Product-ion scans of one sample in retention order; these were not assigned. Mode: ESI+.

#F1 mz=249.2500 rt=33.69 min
#M/Z, intensity
232.000, 2
231.110, 11
213.066, 1
207.108, 2
203.137, 2
191.050, 1
189.189, 2
187.165, 1
132.113, 100
118.111, 28

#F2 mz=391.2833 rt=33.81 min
#M/Z, intensity
375.204, 27
374.279, 34
357.112, 10
356.142, 5
348.002, 8
346.294, 5
335.114, 4
334.228, 9
333.140, 7
332.060, 20
329.348, 4
321.290, 4
310.230, 4
307.103, 4
280.161, 82
279.097, 47
262.142, 22
261.230, 8
195.203, 3
168.085, 7
167.048, 17
150.004, 41
149.009, 100
114.107, 13
113.135, 32
99.072, 4
72.074, 5
71.079, 16

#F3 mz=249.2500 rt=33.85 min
#M/Z, intensity
231.098, 10
207.165, 1
203.254, 2
191.107, 2
189.080, 1
187.192, 2
132.103, 100
123.160, 1
118.060, 27

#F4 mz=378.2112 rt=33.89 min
#M/Z, intensity
360.232, 61
360.181, 100
222.185, 61
141.091, 61
115.077, 72
99.044, 75
97.064, 78

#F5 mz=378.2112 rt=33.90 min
#M/Z, intensity
361.150, 69
360.252, 100
343.303, 17
342.252, 11
334.262, 16
332.377, 9
320.174, 27
319.149, 35
317.939, 32
315.297, 7
304.223, 9
301.171, 7
293.070, 18
290.235, 8
259.141, 7
248.199, 20
231.189, 7
196.196, 6
195.214, 8
181.171, 6
157.161, 13
123.030, 13
115.136, 18
113.099, 10
111.115, 12
109.146, 7
99.104, 20
97.126, 13

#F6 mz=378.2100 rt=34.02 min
#M/Z, intensity
361.207, 54
360.237, 100
359.363, 9
343.221, 10
342.288, 21
337.215, 6
321.053, 8
320.252, 22
319.219, 25
318.168, 47
316.171, 7
301.023, 7
293.066, 15
290.203, 10
266.204, 9
248.296, 15
243.186, 6
236.248, 6
199.148, 6
195.139, 10
176.181, 6
157.010, 9
137.174, 7
123.119, 12
115.038, 18
113.058, 9
99.095, 16
95.120, 6

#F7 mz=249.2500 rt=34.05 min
#M/Z, intensity
232.209, 1
231.162, 13
221.199, 2
213.168, 1
207.138, 1
205.122, 1
203.178, 2
191.152, 1
189.216, 2
132.849, 1
132.111, 100
118.138, 27

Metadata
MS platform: LTQ Velos ETD
Sample: method: LC-MS/MS lipidomics positive mode; run type: blank
Data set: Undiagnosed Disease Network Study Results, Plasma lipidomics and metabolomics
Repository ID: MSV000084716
